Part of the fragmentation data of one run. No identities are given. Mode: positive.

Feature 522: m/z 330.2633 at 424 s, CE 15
major, >30%: 128.109,138.927,151.123,152.834,163.847,169.938,170.819,171.836,173.173,180.976,187.083,187.119,188.886,201.086,209.017,211.073,214.948,216.107,218.263,225.960,232.203,244.123,250.749,256.754,258.118,273.070,279.736,330.260

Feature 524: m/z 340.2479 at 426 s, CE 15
major, >30%: 105.071,109.100,115.055,121.102,122.027,133.102,136.087,137.135,143.087,144.102,153.060,163.143,163.153,179.104,181.103,183.116,195.996,202.169,205.158,212.150,215.101,215.113,229.066,253.192,279.208,308.677,322.134,329.195

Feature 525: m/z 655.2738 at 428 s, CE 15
major, >30%: 112.992,126.056,158.906,180.023,203.050,242.924,277.162,332.021,458.204,463.385,469.247,471.740,479.292,481.259,481.306,481.320,490.222,493.227,494.281,500.202,519.227,549.058,573.134,577.218,587.141,596.255,629.418,655.279

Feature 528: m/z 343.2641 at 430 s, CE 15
major, >30%: 105.071,110.973,111.052,119.088,121.104,128.063,135.115,145.102,161.134,162.136,168.091,171.115,174.137,178.079,184.118,185.133,188.148,189.082,189.161,193.105,197.136,211.047,211.149,211.154,218.844,247.167,271.153,284.243

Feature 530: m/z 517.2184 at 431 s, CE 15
major, >30%: 125.951,159.118,199.024,265.149,343.190,345.107,447.291
moderate, 10-30%: 129.069,133.105,141.018,157.988,160.007,180.859,185.108,198.953,199.019,215.182,225.039,266.146,283.155,299.194,319.134,324.129,345.133,379.170,404.194,414.150,512.216

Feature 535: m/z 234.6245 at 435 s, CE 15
major, >30%: 103.053,107.084,113.986,119.090,127.056,133.915,135.079,138.069,150.155,151.005,151.087,152.014,159.118,161.996,178.075,179.080,189.094,192.088,195.143,210.074,220.141
moderate, 10-30%: 182.822,196.123

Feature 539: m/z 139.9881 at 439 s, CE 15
major, >30%: 115.056

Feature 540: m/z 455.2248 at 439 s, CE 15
major, >30%: 107.085,110.976,131.085,133.103,141.019,164.007,165.090,172.090,180.104,183.960,184.891,203.087,235.143,255.140,257.081,260.144,261.081,276.042,278.172,281.242,283.243,295.123,309.220,309.758,318.090,354.246,413.261,441.190

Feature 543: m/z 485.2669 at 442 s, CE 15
major, >30%: 162.113,199.024,200.036,230.138,258.935,268.850,271.702,290.190,295.156,311.159,312.256,312.765,400.188,417.162,440.330,442.255,442.957
moderate, 10-30%: 128.012,139.076,167.033,199.791,256.213,275.125,311.260,313.291,340.406,399.879,425.240

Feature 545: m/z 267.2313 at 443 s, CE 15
major, >30%: 116.056,126.901,130.049,131.088,132.094,138.986,143.018,143.086,145.076,147.015,152.063,167.083,170.059,175.041,183.119,189.063,189.166,192.053,201.021,203.177,204.038,205.064,217.091,235.921,239.108,261.079,267.233
moderate, 10-30%: 119.089

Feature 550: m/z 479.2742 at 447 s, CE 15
major, >30%: 115.955,118.976,119.931,121.085,123.043,142.942,145.102,172.974,175.021,189.166,193.876,218.188,256.118,257.110,258.232,267.124,279.126,303.223,305.246,306.201,325.145,402.766,417.076,419.245,438.296,441.183,442.180,460.182

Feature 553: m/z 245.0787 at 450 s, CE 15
major, >30%: 116.063,118.064,120.970,124.083,125.993,163.037,163.109,164.928,179.070,231.161,233.124

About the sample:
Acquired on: Waters SYNAPT G2-S
